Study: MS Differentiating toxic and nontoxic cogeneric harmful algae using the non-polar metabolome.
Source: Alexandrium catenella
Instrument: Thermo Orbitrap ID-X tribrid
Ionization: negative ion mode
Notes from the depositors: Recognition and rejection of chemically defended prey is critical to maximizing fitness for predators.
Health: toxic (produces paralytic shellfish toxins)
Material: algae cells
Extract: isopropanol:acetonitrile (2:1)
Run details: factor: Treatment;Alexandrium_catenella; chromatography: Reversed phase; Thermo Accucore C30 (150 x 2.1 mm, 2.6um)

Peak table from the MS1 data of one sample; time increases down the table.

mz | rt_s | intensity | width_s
593.042 | 364 | 9.0e4 | 8
547.022 | 364 | 8.7e4 | 51
452.998 | 364 | 8.6e4 | 8
469.030 | 365 | 1.2e5 | 38
501.036 | 365 | 9.3e4 | 22
435.007 | 365 | 8.6e4 | 23
519.027 | 365 | 1.0e5 | 6
248.961 | 366 | 2.4e5 | 19
345.104 | 366 | 1.7e5 | 14
1147.713 | 366 | 1.4e5 | 7
318.982 | 366 | 8.0e4 | 22
777.565 | 366 | 1.8e5 | 4
250.995 | 366 | 1.0e5 | 19
1059.625 | 366 | 9.9e4 | 10
1041.705 | 366 | 9.3e4 | 15
593.082 | 366 | 9.3e4 | 17
440.998 | 366 | 8.2e4 | 22
919.631 | 367 | 1.2e5 | 8
681.512 | 367 | 1.2e5 | 4
602.528 | 368 | 2.0e5 | 3
719.547 | 368 | 1.8e5 | 4
749.499 | 368 | 1.1e5 | 3
723.535 | 369 | 9.1e4 | 3
1579.133 | 369 | 2.2e5 | 5
1175.577 | 369 | 9.7e4 | 2
1215.534 | 369 | 9.1e4 | 4
1147.546 | 370 | 3.2e5 | 8
945.647 | 370 | 2.9e5 | 12
1110.557 | 370 | 2.5e5 | 4
1005.598 | 370 | 1.7e5 | 3
1018.512 | 370 | 1.7e5 | 4
1149.551 | 370 | 1.5e5 | 8
1312.940 | 370 | 1.0e5 | 3
1331.849 | 370 | 9.3e4 | 2
1083.564 | 370 | 2.0e5 | 7
1143.571 | 370 | 1.6e5 | 7
1112.500 | 370 | 1.6e5 | 6
1108.588 | 370 | 1.4e5 | 3
1257.581 | 370 | 9.2e4 | 4
1005.546 | 370 | 7.8e4 | 6
173.436 | 371 | 3.1e5 | 7
697.879 | 371 | 3.0e5 | 4
200.859 | 371 | 1.7e5 | 4
1913.223 | 371 | 1.6e5 | 3
1002.475 | 371 | 1.5e5 | 6
998.578 | 371 | 4.7e5 | 4
173.435 | 371 | 3.1e5 | 6
1109.554 | 371 | 2.2e5 | 4
1121.698 | 371 | 2.2e5 | 4
1020.788 | 371 | 2.0e5 | 6
1952.146 | 371 | 1.8e5 | 4
1021.804 | 371 | 1.3e5 | 6
1003.465 | 371 | 1.2e5 | 6
1094.573 | 371 | 1.0e5 | 2
1239.590 | 371 | 1.0e5 | 3
1069.531 | 371 | 9.9e4 | 5
1045.700 | 371 | 9.3e4 | 4
1850.823 | 371 | 9.1e4 | 5
1028.560 | 372 | 4.4e5 | 6
1100.555 | 372 | 2.1e5 | 3
1109.591 | 372 | 1.3e5 | 8
1901.258 | 372 | 1.2e5 | 4
1160.501 | 372 | 1.1e5 | 5
1576.131 | 372 | 2.5e5 | 5
698.380 | 372 | 1.7e5 | 3
1208.587 | 372 | 1.0e5 | 6
1143.541 | 372 | 9.7e4 | 6
994.125 | 372 | 8.6e4 | 4
679.057 | 372 | 8.2e4 | 14
1113.500 | 372 | 8.0e4 | 3
1123.555 | 373 | 2.7e5 | 6
1148.549 | 373 | 2.7e5 | 8
1111.497 | 373 | 2.1e5 | 5
1085.536 | 373 | 1.9e5 | 6
1010.562 | 373 | 1.5e5 | 4
1161.562 | 373 | 1.5e5 | 8
1130.557 | 373 | 1.2e5 | 7
1225.575 | 373 | 1.1e5 | 7
440.998 | 373 | 1.1e5 | 11
1418.747 | 374 | 2.1e5 | 3
1055.560 | 374 | 1.9e5 | 6
925.682 | 374 | 1.9e5 | 4
1099.551 | 374 | 1.5e5 | 7
883.507 | 374 | 1.4e5 | 4
1066.577 | 374 | 1.3e5 | 7
723.535 | 374 | 1.0e5 | 4
180.989 | 374 | 9.8e4 | 13
1155.670 | 374 | 9.0e4 | 4
933.683 | 374 | 4.6e5 | 6
1191.740 | 374 | 2.1e5 | 9
1904.098 | 374 | 1.7e5 | 2
1259.749 | 374 | 1.6e5 | 8
1108.588 | 374 | 1.5e5 | 3
1265.672 | 374 | 1.4e5 | 8
1207.583 | 374 | 1.2e5 | 8
947.655 | 374 | 9.6e4 | 19
743.034 | 374 | 7.9e4 | 6
1266.793 | 375 | 4.2e5 | 4
1848.083 | 375 | 3.3e5 | 3
949.496 | 375 | 1.4e5 | 4
1111.566 | 375 | 1.4e5 | 2
1302.793 | 375 | 1.4e5 | 4
583.038 | 375 | 1.2e5 | 11
449.023 | 375 | 1.0e5 | 11
1913.223 | 375 | 9.7e4 | 3
370.994 | 375 | 9.1e4 | 13
1022.691 | 375 | 1.2e5 | 4
315.007 | 375 | 9.1e4 | 51
447.028 | 375 | 8.9e4 | 8
463.022 | 375 | 8.8e4 | 7
533.043 | 375 | 8.0e4 | 9
1321.330 | 376 | 2.3e5 | 3
1115.670 | 376 | 2.2e5 | 4
1011.715 | 376 | 1.9e5 | 5
351.008 | 376 | 8.3e4 | 17
369.035 | 376 | 8.1e4 | 9
986.703 | 376 | 8.3e4 | 10
692.340 | 377 | 2.1e5 | 4
598.541 | 377 | 1.4e5 | 3
803.589 | 377 | 1.4e5 | 5
451.039 | 377 | 9.3e4 | 5
695.547 | 377 | 9.0e4 | 4
218.989 | 377 | 8.8e4 | 19
318.982 | 377 | 8.3e4 | 14
996.677 | 377 | 3.9e5 | 4
1064.664 | 377 | 1.1e5 | 4
415.021 | 377 | 7.9e4 | 8
1955.066 | 378 | 2.7e5 | 8
1963.972 | 379 | 9.9e4 | 3
247.000 | 379 | 7.9e4 | 8
1101.468 | 379 | 4.8e5 | 3
829.605 | 379 | 2.2e5 | 6
1071.473 | 380 | 4.4e5 | 4
1929.982 | 380 | 3.3e5 | 3
1945.977 | 380 | 2.5e5 | 3
1104.468 | 380 | 2.1e5 | 3
992.488 | 380 | 1.9e5 | 5
977.462 | 380 | 1.7e5 | 4
993.705 | 380 | 1.4e5 | 6
1117.463 | 380 | 1.2e5 | 3
1025.467 | 380 | 9.7e4 | 4
827.514 | 380 | 7.8e4 | 3
437.023 | 380 | 1.1e5 | 9
1037.731 | 380 | 8.4e4 | 5
194.989 | 380 | 8.3e4 | 10
825.531 | 381 | 1.6e5 | 6
1569.039 | 381 | 3.1e5 | 4
757.543 | 381 | 2.5e5 | 4
345.104 | 381 | 1.7e5 | 11
1481.895 | 381 | 1.1e5 | 4
689.536 | 381 | 9.1e4 | 5
1954.062 | 382 | 1.9e5 | 9
1033.437 | 382 | 8.7e4 | 8
533.006 | 382 | 8.5e4 | 28
1147.746 | 383 | 1.5e5 | 5
1112.569 | 384 | 1.0e5 | 3
1143.571 | 384 | 1.4e5 | 5
1259.750 | 384 | 1.3e5 | 6
1266.674 | 384 | 9.3e4 | 5
1175.578 | 384 | 8.4e4 | 4
1108.588 | 385 | 1.8e5 | 3
1123.554 | 385 | 1.5e5 | 4
1225.574 | 385 | 1.3e5 | 4
1086.538 | 385 | 1.1e5 | 6
1914.230 | 385 | 9.0e4 | 4
1952.144 | 385 | 8.9e4 | 4
1207.584 | 385 | 8.4e4 | 3
499.020 | 385 | 8.1e4 | 25
1141.529 | 385 | 7.7e4 | 4
1028.560 | 385 | 3.4e5 | 4
1071.715 | 385 | 3.2e5 | 3
815.626 | 385 | 1.9e5 | 4
1800.226 | 385 | 1.4e5 | 2
1066.578 | 385 | 1.3e5 | 3
1031.439 | 385 | 1.2e5 | 4
1161.562 | 385 | 1.2e5 | 4
1094.573 | 385 | 1.1e5 | 3
1954.150 | 385 | 9.2e4 | 4
1024.547 | 385 | 8.1e4 | 3
833.652 | 386 | 3.8e5 | 5
1147.546 | 386 | 2.5e5 | 5
1019.649 | 386 | 1.3e5 | 2
1111.565 | 386 | 1.1e5 | 4
1265.672 | 386 | 9.0e4 | 4
1175.745 | 386 | 8.7e4 | 4
1020.788 | 386 | 8.3e4 | 5
1114.815 | 386 | 3.1e5 | 5
1826.239 | 386 | 1.4e5 | 3
1085.535 | 386 | 1.1e5 | 6
911.684 | 386 | 1.0e5 | 5
1099.551 | 386 | 8.5e4 | 5
1069.531 | 386 | 8.4e4 | 4
1362.966 | 387 | 3.2e5 | 3
1361.963 | 387 | 2.3e5 | 4
1550.018 | 387 | 2.3e5 | 4
1579.084 | 387 | 1.6e5 | 2
1055.561 | 387 | 1.2e5 | 6
816.629 | 387 | 8.2e4 | 3
1384.796 | 387 | 7.7e4 | 4
724.503 | 387 | 1.8e5 | 3
1211.008 | 387 | 1.5e5 | 2
445.012 | 387 | 7.9e4 | 7
1408.883 | 387 | 7.8e4 | 2
656.515 | 388 | 4.4e5 | 4
1236.021 | 388 | 3.9e5 | 3
719.532 | 388 | 3.6e5 | 3
1606.096 | 388 | 3.2e5 | 3
1151.538 | 388 | 2.3e5 | 3
1149.543 | 388 | 1.5e5 | 5
1605.099 | 388 | 1.3e5 | 2
447.028 | 388 | 1.1e5 | 13
418.996 | 388 | 9.4e4 | 12
319.002 | 388 | 8.4e4 | 7
273.017 | 388 | 8.4e4 | 27
593.042 | 388 | 8.2e4 | 11
447.007 | 388 | 8.2e4 | 7
927.469 | 388 | 4.3e5 | 3
975.682 | 388 | 3.7e5 | 4
1455.913 | 388 | 2.2e5 | 3
750.518 | 388 | 2.1e5 | 4
1041.581 | 388 | 1.4e5 | 2
1044.600 | 388 | 1.4e5 | 3
1011.715 | 388 | 1.4e5 | 6
159.975 | 388 | 1.2e5 | 6
465.018 | 388 | 1.1e5 | 24
1235.025 | 388 | 1.0e5 | 2
1238.904 | 388 | 1.0e5 | 3
226.995 | 388 | 9.9e4 | 21
1025.707 | 388 | 8.8e4 | 13
401.005 | 388 | 8.3e4 | 5
683.032 | 388 | 8.3e4 | 15
1025.586 | 388 | 8.0e4 | 7
264.991 | 388 | 7.9e4 | 26
1001.506 | 389 | 4.4e5 | 4
947.662 | 389 | 1.7e5 | 7
719.583 | 389 | 1.5e5 | 4
629.491 | 389 | 1.5e5 | 3
276.992 | 389 | 1.5e5 | 11
1115.703 | 389 | 1.4e5 | 3
1166.795 | 389 | 1.4e5 | 3
939.694 | 389 | 1.4e5 | 4
1141.686 | 389 | 1.1e5 | 7
959.684 | 389 | 8.8e4 | 10
1043.720 | 389 | 7.6e4 | 4
248.961 | 390 | 4.1e5 | 5
1288.036 | 390 | 3.3e5 | 3
967.689 | 390 | 3.1e5 | 6
543.504 | 390 | 2.2e5 | 3
876.626 | 390 | 2.1e5 | 5
1261.040 | 390 | 1.9e5 | 3
1037.731 | 390 | 1.2e5 | 7
593.082 | 390 | 1.0e5 | 7
294.179 | 390 | 1.0e5 | 7
467.014 | 390 | 9.7e4 | 26
713.557 | 390 | 8.9e4 | 3
1234.044 | 390 | 8.4e4 | 3
1062.065 | 390 | 2.0e5 | 3
765.568 | 390 | 2.0e5 | 4
825.640 | 390 | 1.4e5 | 3
745.599 | 390 | 1.2e5 | 3
1125.655 | 390 | 1.1e5 | 4
368.999 | 390 | 9.2e4 | 28
561.036 | 390 | 8.9e4 | 18
705.677 | 390 | 8.2e4 | 3
319.001 | 390 | 7.8e4 | 4
1027.710 | 390 | 7.7e4 | 5
665.536 | 391 | 4.2e5 | 3
973.678 | 391 | 3.7e5 | 7
985.699 | 391 | 2.1e5 | 6
1359.933 | 391 | 2.1e5 | 4
809.575 | 391 | 2.0e5 | 4
1149.728 | 391 | 1.6e5 | 4
723.578 | 391 | 1.6e5 | 4
937.699 | 391 | 1.4e5 | 3
1041.704 | 391 | 1.4e5 | 8
667.508 | 391 | 1.0e5 | 4
621.518 | 391 | 9.9e4 | 3
515.016 | 391 | 9.5e4 | 19
483.009 | 391 | 9.5e4 | 12
1085.644 | 391 | 9.0e4 | 3
969.704 | 391 | 2.4e5 | 6
523.474 | 391 | 1.5e5 | 3
949.678 | 391 | 1.4e5 | 5
943.689 | 391 | 1.4e5 | 6
1288.053 | 391 | 1.2e5 | 3
775.646 | 391 | 1.1e5 | 3
213.015 | 391 | 9.7e4 | 12
1314.050 | 391 | 9.3e4 | 3
1038.733 | 391 | 8.3e4 | 6
581.526 | 391 | 7.8e4 | 7
1331.847 | 392 | 4.5e5 | 3
1084.729 | 392 | 3.3e5 | 4
963.715 | 392 | 2.2e5 | 3
791.583 | 392 | 2.0e5 | 3
715.573 | 392 | 1.9e5 | 4
174.956 | 392 | 1.5e5 | 7
955.545 | 392 | 1.2e5 | 3
1091.480 | 392 | 1.1e5 | 3
351.008 | 392 | 1.0e5 | 6
1089.481 | 392 | 1.0e5 | 3
241.011 | 392 | 9.9e4 | 14
843.620 | 392 | 9.2e4 | 4
1067.720 | 392 | 8.3e4 | 3
397.010 | 392 | 8.0e4 | 32
1029.725 | 392 | 7.9e4 | 6
1099.713 | 392 | 4.6e5 | 3
907.602 | 392 | 2.6e5 | 3
675.666 | 392 | 2.4e5 | 4
373.010 | 392 | 2.0e5 | 23
1045.628 | 392 | 2.0e5 | 4
777.531 | 392 | 1.9e5 | 3
960.641 | 392 | 1.7e5 | 3
437.023 | 392 | 1.6e5 | 14
835.590 | 392 | 1.5e5 | 3
986.703 | 392 | 1.4e5 | 7
925.693 | 392 | 1.4e5 | 6
405.071 | 392 | 9.7e4 | 6
893.673 | 392 | 9.4e4 | 3
385.010 | 392 | 9.1e4 | 3
479.091 | 392 | 9.1e4 | 10
248.996 | 392 | 8.8e4 | 9
369.035 | 392 | 8.8e4 | 11
230.987 | 392 | 8.5e4 | 19
673.526 | 392 | 8.2e4 | 3
209.004 | 392 | 7.8e4 | 21
254.987 | 392 | 7.8e4 | 26
236.106 | 392 | 7.6e4 | 9
293.176 | 393 | 4.0e5 | 8
876.380 | 393 | 2.7e5 | 2
345.104 | 393 | 2.5e5 | 7
547.022 | 393 | 9.8e4 | 11
995.741 | 393 | 9.7e4 | 3
563.032 | 393 | 8.8e4 | 13
383.014 | 393 | 8.7e4 | 10
320.998 | 393 | 8.0e4 | 12
1165.718 | 393 | 2.6e5 | 3
1020.501 | 393 | 2.3e5 | 3
1020.608 | 393 | 2.2e5 | 3
533.043 | 393 | 1.0e5 | 23
1336.766 | 395 | 1.2e5 | 4
777.625 | 395 | 9.1e4 | 3
1180.811 | 395 | 7.8e4 | 4
961.714 | 395 | 7.7e4 | 3
944.676 | 395 | 2.6e5 | 4
1864.412 | 395 | 2.6e5 | 3
259.002 | 395 | 1.4e5 | 11
1090.680 | 395 | 1.3e5 | 5
1140.830 | 395 | 7.8e4 | 3
391.001 | 396 | 1.6e5 | 34
341.004 | 396 | 1.6e5 | 21
250.995 | 396 | 9.8e4 | 19
401.005 | 396 | 8.3e4 | 10
194.989 | 396 | 7.8e4 | 21
997.699 | 397 | 4.6e5 | 4
1268.808 | 397 | 1.2e5 | 3
408.991 | 397 | 9.2e4 | 11
305.023 | 397 | 7.9e4 | 28
1123.747 | 397 | 4.3e5 | 4
1039.603 | 397 | 2.0e5 | 4
1061.450 | 397 | 1.9e5 | 3
763.610 | 397 | 1.6e5 | 3
435.007 | 397 | 1.0e5 | 4
545.026 | 397 | 9.6e4 | 6
1029.773 | 397 | 9.1e4 | 3
726.625 | 397 | 8.7e4 | 4
317.004 | 397 | 7.9e4 | 11
1197.525 | 398 | 3.7e5 | 3
1067.762 | 398 | 3.7e5 | 3
1243.732 | 398 | 2.6e5 | 3
737.594 | 398 | 2.2e5 | 3
930.705 | 398 | 2.2e5 | 3
1063.449 | 398 | 2.1e5 | 3
859.667 | 398 | 1.8e5 | 3
1052.492 | 398 | 1.8e5 | 3
159.975 | 398 | 1.7e5 | 3
945.647 | 398 | 1.6e5 | 3
467.448 | 398 | 1.4e5 | 4
1359.878 | 398 | 1.3e5 | 6
1025.587 | 398 | 1.2e5 | 6
399.009 | 398 | 9.3e4 | 4
927.697 | 398 | 4.4e5 | 3
897.539 | 398 | 1.7e5 | 3
713.557 | 398 | 1.7e5 | 2
695.547 | 398 | 1.5e5 | 3
1037.623 | 398 | 1.5e5 | 3
1023.715 | 398 | 1.4e5 | 4
172.830 | 398 | 1.2e5 | 2
685.562 | 398 | 9.5e4 | 2
1149.763 | 398 | 9.5e4 | 3
1027.726 | 398 | 9.2e4 | 4
168.836 | 398 | 8.7e4 | 4
1269.825 | 399 | 4.1e5 | 3
1202.652 | 399 | 3.4e5 | 3
1372.763 | 399 | 2.5e5 | 3
984.543 | 399 | 1.6e5 | 2
967.689 | 399 | 1.3e5 | 4
1718.971 | 399 | 1.3e5 | 2
983.539 | 399 | 1.2e5 | 3
170.833 | 399 | 1.2e5 | 4
969.524 | 399 | 9.6e4 | 3
